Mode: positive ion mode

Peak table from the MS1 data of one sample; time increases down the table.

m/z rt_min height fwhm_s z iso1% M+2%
730.755 17.22 5.0e1 3 - - -
698.666 17.23 8.6e1 6 - - -
728.708 17.23 6.4e1 7 - - -
149.940 17.23 3.0e1 4 - - -
684.651 17.23 9.6e1 16 - - -
670.623 17.23 9.0e1 4 - - -
671.634 17.23 8.5e1 3 - - -
762.753 17.23 4.0e1 4 - - -
617.583 17.24 1.2e2 11 - - -
566.896 17.24 9.0e1 9 - - -
549.509 17.24 8.4e1 7 - - -
571.479 17.24 5.6e1 4 - - -
492.461 17.24 4.9e1 4 - - -
531.411 17.25 8.2e1 8 - - -
573.519 17.25 7.0e1 4 - - -
643.593 17.26 1.0e2 11 - - -
487.369 17.26 9.8e1 17 - - -
563.540 17.26 9.0e1 7 - - -
496.490 17.26 7.9e1 6 - - -
701.661 17.26 7.5e1 4 - - -
406.334 17.26 5.9e1 5 - - -
598.833 17.26 2.1e1 5 - - -
265.967 17.27 1.1e2 7 - - -
551.536 17.27 1.1e2 10 - - -
601.549 17.27 9.2e1 7 - - -
732.731 17.27 7.5e1 10 - - -
103.957 17.27 2.7e1 5 - - -
656.610 17.28 1.1e2 7 - - -
716.702 17.28 9.9e1 8 - - -
482.466 17.28 6.0e1 5 - - -
750.760 17.28 4.8e1 5 - - -
679.676 17.28 8.5e1 5 - - -
393.302 17.28 4.3e1 6 - - -
809.862 17.28 4.1e1 6 - - -
798.800 17.28 2.1e1 4 - - -
399.323 17.29 1.0e2 6 - - -
518.475 17.29 6.8e1 4 - - -
509.492 17.29 5.2e1 6 - - -
1006.764 17.29 2.9e1 4 - - -
577.549 17.30 1.1e2 7 - - -
